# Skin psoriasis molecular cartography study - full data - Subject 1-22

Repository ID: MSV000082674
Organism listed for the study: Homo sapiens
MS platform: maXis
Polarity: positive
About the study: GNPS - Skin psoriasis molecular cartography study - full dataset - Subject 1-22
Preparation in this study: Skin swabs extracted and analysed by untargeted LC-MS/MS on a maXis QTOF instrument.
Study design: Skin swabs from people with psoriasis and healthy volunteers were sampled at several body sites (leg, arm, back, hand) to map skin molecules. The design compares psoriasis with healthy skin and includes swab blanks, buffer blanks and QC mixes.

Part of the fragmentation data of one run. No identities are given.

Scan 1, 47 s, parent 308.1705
(97.112,32), (104.071,16), (122.085,17), (123.080,18), (140.105,66), (142.129,17), (152.107,65), (158.118,74), (158.148,16), (163.028,25), (170.074,17), (170.116,121), (170.153,16), (175.066,22), (186.114,37), (193.009,16), (196.135,20), (198.110,15), (204.123,23), (205.124,18), (206.934,15), (216.125,74), (216.909,15), (217.128,25), (244.153,16), (255.042,21), (255.100,25), (262.163,229), (263.166,69), (265.975,20), (270.143,23), (273.079,20), (290.155,26), (291.069,21), (291.105,16), (308.170,1000)

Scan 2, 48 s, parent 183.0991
(85.065,35), (97.972,46), (100.987,43), (108.079,66), (119.004,40), (123.040,52), (123.076,47), (123.107,46), (126.088,27), (128.986,66), (136.075,170), (137.012,16), (137.098,42), (139.118,47), (146.993,53), (147.993,41), (165.004,71), (165.050,70), (165.070,54), (165.087,83), (165.121,54), (166.059,61), (167.112,30), (170.022,23), (177.977,65), (183.099,1000)

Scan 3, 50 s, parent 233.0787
(101.101,65), (105.033,117), (109.064,47), (111.044,59), (116.069,64), (151.035,67), (157.091,50), (163.004,42), (173.082,252), (177.158,45), (185.932,65), (187.146,60), (188.065,49), (188.094,75), (194.016,47), (197.087,92), (197.117,129), (198.111,43), (207.020,56), (210.977,69), (214.075,41), (215.097,27), (215.158,37), (215.249,29), (217.005,70), (217.105,324), (217.149,88), (227.040,52), (231.068,40), (233.079,1000)

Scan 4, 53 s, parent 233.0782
(76.039,47), (89.060,45), (95.042,57), (101.070,35), (102.064,43), (106.049,31), (113.058,98), (123.075,42), (125.104,30), (129.092,51), (155.072,112), (155.105,30), (173.081,138), (175.113,48), (179.103,60), (181.085,41), (186.050,37), (186.995,60), (188.038,43), (188.130,39), (197.091,34), (197.120,52), (198.085,35), (199.099,49), (208.973,21), (213.914,23), (214.061,43), (214.980,39), (215.174,68), (216.088,28), (216.171,30), (217.034,39), (217.107,914), (217.151,36), (233.077,1000)

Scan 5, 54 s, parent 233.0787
(97.065,34), (99.048,25), (101.058,96), (104.037,32), (111.045,36), (129.051,40), (136.072,40), (137.021,37), (141.087,31), (153.094,61), (155.107,27), (171.066,30), (171.139,31), (172.105,33), (173.082,309), (174.084,40), (174.136,43), (183.016,30), (188.079,30), (197.038,38), (197.080,44), (198.093,37), (199.097,41), (200.068,37), (215.079,28), (215.122,45), (217.106,886), (217.143,100), (218.018,19), (218.102,36), (218.130,40), (231.083,67), (233.079,1000)

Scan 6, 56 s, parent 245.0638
(99.043,67), (109.064,53), (111.042,35), (112.996,43), (123.114,41), (127.116,35), (132.100,71), (132.973,54), (137.070,39), (139.044,33), (141.056,33), (144.101,51), (146.105,57), (153.085,44), (160.074,53), (175.999,49), (180.071,51), (187.059,37), (187.107,33), (193.125,63), (193.153,37), (209.133,56), (210.121,51), (211.098,96), (211.131,86), (211.175,42), (217.147,38), (223.025,33), (226.185,34), (227.035,49), (227.163,42), (228.158,48), (229.069,37), (229.123,60), (229.140,71), (245.064,1000)

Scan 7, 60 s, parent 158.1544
(97.065,82), (97.967,47), (101.066,45), (102.092,18), (111.071,21), (113.094,31), (123.113,35), (123.964,27), (125.060,60), (126.090,27), (131.976,27), (139.073,73), (139.112,22), (141.045,26), (141.090,182), (141.133,30), (141.905,11), (146.981,36), (158.154,1000)

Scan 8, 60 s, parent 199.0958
(93.070,113), (120.081,82), (123.047,141), (128.136,105), (139.042,109), (139.075,315), (154.050,160), (156.101,153), (157.088,147), (173.073,117), (181.088,192), (199.096,1000)

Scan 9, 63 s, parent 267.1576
(85.023,44), (103.037,58), (103.100,65), (115.071,54), (117.089,102), (121.067,68), (123.040,42), (123.113,42), (151.037,44), (153.065,59), (153.089,42), (163.098,55), (164.101,50), (166.169,58), (169.050,48), (169.097,54), (176.930,64), (179.091,56), (181.121,41), (187.112,59), (205.119,97), (209.116,83), (213.078,47), (221.104,77), (222.069,57), (231.052,57), (231.134,110), (234.073,41), (241.005,50), (248.078,41), (249.136,76), (249.156,47), (251.031,47), (251.052,46), (251.184,217), (267.155,1000)

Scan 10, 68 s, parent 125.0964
(83.047,96), (88.934,83), (88.952,86), (97.063,121), (107.078,52), (125.098,1000)

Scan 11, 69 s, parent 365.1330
(151.102,81), (156.046,154), (157.174,78), (165.017,74), (166.085,81), (167.067,75), (175.134,114), (181.069,116), (183.097,74), (188.069,71), (189.077,123), (191.105,99), (207.054,101), (215.163,70), (216.945,68), (219.059,105), (225.139,101), (231.059,86), (233.073,56), (233.177,107), (243.102,77), (244.096,104), (251.161,80), (263.083,75), (302.114,53), (303.295,80), (319.089,114), (321.125,73), (347.198,80), (348.127,57), (349.133,62), (349.262,178), (350.277,77), (355.068,87), (363.211,59), (365.137,1000)

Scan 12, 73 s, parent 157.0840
(96.061,81), (97.064,63), (102.975,74), (110.070,98), (111.966,69), (138.097,74), (138.993,64), (139.077,54), (139.098,88), (140.141,113), (140.997,96), (141.091,192), (153.106,83), (157.085,1000)

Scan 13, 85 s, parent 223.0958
(87.044,131), (101.058,76), (119.084,97), (126.020,77), (135.116,53), (137.095,99), (139.040,69), (143.072,104), (165.038,74), (165.085,100), (167.102,100), (178.133,123), (181.047,91), (183.096,79), (205.014,173), (205.079,88), (205.122,160), (207.081,84), (223.097,1000)

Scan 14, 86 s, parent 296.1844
(97.064,36), (111.041,33), (114.090,46), (125.136,47), (127.073,30), (136.077,33), (137.099,34), (148.988,35), (167.107,48), (171.117,34), (179.064,33), (181.080,42), (183.099,1000), (184.102,152), (187.012,37), (191.120,26), (218.995,49), (237.119,61), (239.059,37), (251.045,27), (251.176,61), (251.208,40), (265.103,36), (277.212,27), (279.142,28), (279.187,51), (279.225,34), (285.928,34)

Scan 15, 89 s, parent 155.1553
(92.056,34), (95.085,25), (109.066,54), (109.104,50), (112.072,48), (113.061,48), (118.940,33), (120.981,41), (128.116,33), (136.954,27), (137.056,66), (137.095,44), (138.100,23), (139.101,27), (155.155,1000)

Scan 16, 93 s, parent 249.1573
(97.064,88), (107.062,54), (111.117,57), (116.080,102), (117.090,276), (117.135,66), (122.071,56), (122.103,60), (123.115,74), (125.060,88), (132.059,52), (136.074,40), (153.050,44), (157.016,54), (157.117,68), (161.095,95), (171.041,39), (186.080,50), (191.069,97), (193.144,64), (195.088,32), (196.047,51), (203.018,46), (213.150,75), (213.969,54), (214.136,58), (215.092,53), (231.023,67), (231.074,41), (231.134,42), (233.033,69), (233.132,64), (243.768,26), (249.155,1000)

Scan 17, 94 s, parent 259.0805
(96.044,52), (99.056,70), (109.065,61), (111.071,75), (113.036,60), (118.048,72), (118.069,95), (123.082,62), (124.116,87), (127.109,73), (132.097,51), (137.062,72), (147.115,46), (150.094,95), (153.131,75), (154.089,91), (181.131,96), (192.035,58), (197.140,80), (198.114,114), (198.993,70), (201.074,47), (207.129,53), (221.073,73), (223.137,119), (241.076,82), (241.138,87), (242.210,51), (243.146,73), (256.990,65), (259.081,1000)

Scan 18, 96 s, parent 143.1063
(97.070,64), (97.099,106), (98.069,35), (102.968,46), (107.093,108), (109.103,44), (124.976,61), (125.059,173), (125.096,440), (125.140,55), (143.108,1000)

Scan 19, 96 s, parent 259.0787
(85.053,62), (86.096,69), (95.050,34), (99.047,48), (109.065,44), (113.058,58), (123.043,47), (123.117,70), (131.070,45), (139.074,36), (141.132,35), (151.109,52), (172.103,52), (173.092,51), (173.121,48), (179.150,42), (183.097,60), (184.125,56), (191.206,43), (196.124,49), (197.047,52), (199.097,35), (199.186,40), (200.095,74), (200.170,41), (201.082,34), (206.122,47), (212.039,48), (215.128,39), (219.052,35), (225.191,63), (241.179,50), (242.113,48), (243.133,42), (250.063,38), (259.079,1000)

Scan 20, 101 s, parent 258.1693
(91.060,81), (111.043,57), (121.063,83), (123.048,110), (133.097,82), (136.075,141), (136.125,57), (141.090,108), (145.102,66), (151.025,66), (153.093,56), (155.111,86), (157.118,58), (165.090,90), (165.995,75), (169.095,76), (179.105,73), (181.064,73), (181.097,102), (182.049,70), (194.098,78), (213.018,52), (221.047,51), (221.154,86), (225.142,59), (226.879,69), (239.093,100), (239.152,65), (239.203,87), (240.129,150), (241.114,84), (241.139,57), (241.215,93), (242.185,55), (243.161,84), (258.172,1000)

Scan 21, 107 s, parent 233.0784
(101.059,70), (117.055,29), (139.073,62), (149.061,42), (153.022,26), (153.077,28), (153.092,33), (155.146,39), (156.076,33), (162.037,34), (173.079,50), (179.068,32), (179.114,39), (181.079,31), (192.073,30), (197.080,17), (197.124,20), (199.063,40), (199.098,121), (213.922,25), (214.119,35), (214.931,18), (215.191,27), (217.107,613), (217.142,77), (218.102,39), (225.075,25), (233.077,1000)

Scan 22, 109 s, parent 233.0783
(81.070,70), (97.071,82), (101.060,82), (103.946,68), (117.068,52), (125.058,84), (125.094,52), (129.054,159), (155.066,43), (163.075,65), (163.113,76), (168.092,81), (170.112,43), (171.119,45), (173.086,134), (173.112,26), (175.025,103), (178.967,61), (181.119,54), (187.042,78), (188.165,82), (196.114,71), (197.010,60), (197.200,61), (199.096,209), (199.131,61), (199.192,49), (208.975,45), (215.091,60), (217.107,669), (217.147,89), (218.110,68), (231.099,57), (233.078,1000)

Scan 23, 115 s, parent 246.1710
(83.088,379), (86.096,546), (95.051,288), (98.111,307), (101.061,318), (132.029,1000), (141.000,337), (141.054,258), (147.059,277), (150.098,383), (151.080,269), (156.082,220), (158.121,481), (165.086,224), (168.099,432), (169.029,371), (169.123,349), (175.079,352), (187.093,712), (189.093,292), (195.104,235), (201.026,292), (201.133,326), (209.120,337), (211.096,205), (211.131,493), (211.162,292), (212.135,716), (213.158,315), (215.022,265), (224.054,330), (227.058,337), (227.131,273), (229.111,307), (231.091,349), (231.142,307)

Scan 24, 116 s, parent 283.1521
(89.050,90), (97.101,99), (99.043,93), (101.063,64), (103.033,78), (116.067,68), (119.082,74), (123.079,78), (129.090,82), (135.107,68), (143.088,67), (155.067,56), (183.103,68), (189.117,65), (191.067,63), (218.038,58), (221.099,169), (221.117,136), (222.076,100), (223.094,76), (225.020,65), (225.098,75), (226.108,80), (229.143,53), (239.104,63), (247.118,104), (248.095,61), (265.252,57), (266.032,66), (267.111,310), (267.147,133), (267.194,55), (268.067,83), (268.112,155), (279.132,56), (283.149,1000)

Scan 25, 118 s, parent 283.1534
(103.039,94), (120.081,44), (140.075,45), (142.051,47), (145.051,41), (153.094,68), (153.133,49), (158.120,67), (177.089,60), (178.119,58), (183.100,45), (183.113,62), (191.076,42), (191.093,82), (191.117,40), (198.966,46), (207.058,58), (208.006,59), (209.140,43), (215.032,53), (221.099,76), (221.183,63), (223.052,43), (225.109,40), (235.047,50), (245.106,42), (249.107,72), (249.147,49), (265.144,122), (267.108,86), (267.146,121), (270.072,48), (272.211,43), (281.091,59), (281.139,127), (283.152,1000)

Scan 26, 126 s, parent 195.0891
(101.062,37), (106.038,47), (107.088,48), (109.067,45), (123.048,24), (133.080,32), (137.098,34), (138.066,147), (138.098,43), (139.041,23), (146.077,51), (148.073,26), (150.021,45), (151.072,70), (161.056,36), (163.077,30), (164.078,50), (166.120,22), (168.055,60), (177.045,30), (177.074,37), (179.006,44), (179.070,19), (179.122,19), (195.088,1000)

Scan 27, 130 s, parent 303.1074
(78.035,13), (113.058,15), (123.040,15), (123.083,14), (127.078,16), (133.086,13), (134.092,14), (137.060,564), (138.061,18), (139.034,14), (148.063,23), (153.090,21), (161.063,18), (165.057,14), (170.070,13), (181.066,30), (185.077,13), (191.106,13), (197.055,18), (207.188,13), (213.096,13), (227.064,14), (231.082,53), (241.084,17), (244.134,13), (245.101,20), (249.145,14), (251.201,17), (267.197,14), (273.110,21), (284.180,16), (285.125,16), (287.185,16), (288.151,14), (301.166,16), (303.105,1000)

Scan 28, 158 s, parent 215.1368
(79.056,27), (81.067,36), (95.084,54), (97.103,34), (109.102,49), (109.127,31), (110.104,31), (111.040,31), (111.123,39), (118.070,37), (125.096,73), (134.097,32), (136.112,64), (137.094,92), (138.111,37), (143.087,36), (150.063,30), (151.071,26), (154.123,705), (155.109,119), (155.125,169), (163.074,36), (168.059,25), (169.064,36), (171.068,49), (172.133,1000), (173.049,31), (173.077,54), (173.143,26), (179.079,33), (181.086,66), (196.133,26), (197.094,45), (197.128,297), (198.145,38), (215.133,991)

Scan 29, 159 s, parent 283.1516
(83.045,34), (99.042,68), (103.041,37), (111.079,39), (127.111,35), (128.079,44), (131.072,109), (137.060,32), (149.081,33), (153.083,34), (162.106,47), (163.073,42), (168.067,39), (168.094,55), (177.090,41), (183.104,37), (187.107,32), (189.087,42), (191.121,39), (195.948,38), (202.107,42), (207.103,113), (223.022,33), (223.251,34), (242.135,40), (247.128,46), (247.152,69), (249.155,41), (253.083,35), (263.125,47), (265.077,32), (265.140,180), (267.129,43), (267.165,102), (281.135,113), (283.152,1000)

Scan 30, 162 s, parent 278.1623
(86.101,56), (97.073,63), (103.052,71), (117.058,54), (120.082,213), (125.095,71), (126.066,49), (127.108,44), (128.052,47), (136.060,114), (136.953,50), (137.095,51), (143.072,74), (143.110,98), (149.092,49), (151.044,52), (153.044,68), (165.052,44), (171.128,50), (189.116,44), (195.141,58), (201.057,48), (205.078,53), (213.094,51), (223.086,63), (224.145,53), (225.149,145), (227.154,46), (232.180,47), (237.126,56), (241.140,59), (243.163,114), (245.109,45), (259.093,61), (260.156,69), (278.163,1000)

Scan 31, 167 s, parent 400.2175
(88.047,172), (89.062,196), (103.037,1000), (103.078,195), (113.059,327), (129.052,217), (131.074,173), (133.085,293), (167.068,342), (191.093,188), (199.130,182), (203.104,192), (207.123,230), (220.116,195), (223.129,222), (226.123,176), (227.119,227), (235.117,318), (249.090,179), (266.152,189), (267.155,170), (279.150,362), (297.156,203), (307.097,193), (313.182,323), (330.106,547), (337.186,470), (338.185,388), (341.186,652), (365.184,294), (371.145,188), (371.206,197), (383.148,490), (383.182,413), (398.201,321), (400.221,803)

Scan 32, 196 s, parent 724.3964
(103.039,365), (121.063,16), (121.084,22), (131.069,22), (133.084,65), (147.068,53), (163.102,43), (175.100,20), (175.119,20), (177.111,30), (181.048,20), (191.093,47), (207.104,16), (235.116,32), (271.055,19), (301.111,26), (307.157,16), (317.179,18), (323.182,28), (351.175,15), (351.207,17), (353.196,16), (366.199,26), (381.188,35), (383.197,21), (395.216,17), (407.202,36), (409.214,28), (435.661,15), (479.197,15), (521.181,17), (688.264,15), (707.359,45), (708.371,23), (721.324,23), (724.396,1000)

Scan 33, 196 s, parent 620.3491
(103.038,367), (103.067,49), (115.088,45), (133.085,105), (181.046,61), (191.105,66), (193.078,56), (205.088,84), (207.062,73), (209.081,51), (235.099,67), (267.152,62), (268.131,53), (268.937,49), (277.233,46), (279.142,66), (305.135,121), (307.151,279), (308.156,85), (309.164,106), (323.156,56), (325.171,49), (335.189,159), (337.108,70), (337.132,60), (349.201,65), (351.212,48), (367.196,50), (381.210,80), (388.218,46), (417.141,51), (442.661,58), (528.302,51), (603.316,64), (618.282,47), (620.348,1000)

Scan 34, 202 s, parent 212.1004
(105.034,291), (106.038,20), (149.060,1000), (150.064,104)

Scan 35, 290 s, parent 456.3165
(87.043,158), (97.064,154), (99.081,145), (111.085,146), (115.112,454), (117.091,595), (131.069,161), (131.106,793), (133.087,313), (147.063,132), (157.122,513), (173.153,509), (189.150,263), (205.107,141), (215.163,185), (216.169,139), (217.184,137), (231.135,153), (245.139,154), (249.171,176), (267.140,297), (271.162,142), (307.175,158), (325.186,353), (331.236,134), (437.308,283), (438.322,163), (439.236,140), (439.285,562), (439.326,979), (440.238,136), (440.317,274), (454.243,139), (454.275,289), (454.338,654), (456.318,1000)

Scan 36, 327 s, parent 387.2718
(89.062,19), (95.049,18), (97.099,27), (101.058,40), (107.084,50), (115.074,19), (125.095,25), (127.110,26), (131.071,18), (132.089,19), (143.106,23), (153.091,32), (165.071,25), (165.127,27), (171.138,19), (173.157,23), (175.144,21), (181.121,30), (189.113,84), (197.128,24), (201.114,19), (229.157,18), (253.031,18), (261.107,18), (263.144,18), (268.259,22), (321.188,20), (352.120,19), (369.223,64), (369.301,21), (370.227,32), (370.267,18), (371.216,21), (385.220,66), (385.255,51), (387.272,1000)

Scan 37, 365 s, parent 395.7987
(81.032,87), (87.051,36), (99.079,86), (103.080,60), (115.075,95), (117.092,1000), (118.092,69), (131.071,76), (133.087,56), (133.101,35), (135.099,30), (157.123,83), (175.134,591), (176.135,48), (186.124,62), (189.108,39), (193.141,42), (204.153,57), (233.176,328), (234.180,37), (251.191,82), (291.219,129), (292.221,30), (296.293,105), (297.235,33), (313.199,35), (349.254,67), (367.272,58), (371.238,34), (378.285,36), (379.303,57), (387.240,61), (389.256,60), (394.224,56)

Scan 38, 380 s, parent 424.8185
(81.032,75), (99.079,89), (101.096,26), (108.087,24), (115.075,78), (117.091,1000), (118.095,42), (131.070,28), (135.102,66), (146.111,36), (157.121,57), (159.136,22), (173.117,23), (175.133,567), (176.131,35), (186.123,63), (204.153,58), (215.144,27), (233.175,474), (234.179,59), (251.183,21), (291.215,142), (292.221,27), (309.232,31), (322.311,46), (331.209,38), (349.262,97), (367.270,37), (371.243,33), (389.249,92), (407.303,47), (422.234,36)

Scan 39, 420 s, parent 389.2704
(81.032,321), (81.073,35), (97.064,66), (99.081,589), (100.080,42), (101.096,115), (108.087,46), (115.076,223), (117.091,1000), (118.093,50), (135.104,70), (157.122,995), (158.126,173), (159.130,33), (175.134,701), (176.133,64), (195.121,75), (206.137,37), (215.164,192), (216.171,43), (217.205,33), (231.160,63), (233.174,462), (234.178,122), (291.213,209), (302.203,33), (309.224,51), (331.252,41), (349.261,106), (368.266,35), (371.238,47), (387.244,55), (387.279,86)

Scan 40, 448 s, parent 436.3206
(97.066,32), (99.080,364), (100.086,26), (101.096,70), (115.076,203), (117.091,1000), (118.094,60), (135.100,22), (157.122,366), (158.123,24), (175.133,524), (176.137,73), (215.166,48), (233.175,386), (234.177,44), (251.185,30), (291.216,78), (309.230,28), (349.257,30), (367.268,33), (425.315,37)

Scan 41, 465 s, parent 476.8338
(81.031,185), (81.070,27), (99.081,513), (99.104,26), (100.084,53), (101.096,111), (115.075,190), (117.091,637), (118.095,44), (157.122,1000), (158.125,76), (159.137,35), (175.133,455), (176.135,64), (177.118,68), (193.145,29), (206.141,95), (215.164,213), (216.169,48), (233.176,327), (234.177,71), (235.159,26), (273.207,71), (291.220,107), (295.187,43), (331.251,37), (332.251,26), (349.260,51), (350.262,36), (353.230,39), (371.241,96), (407.301,40), (425.311,25), (429.282,84), (430.282,26), (465.341,24)
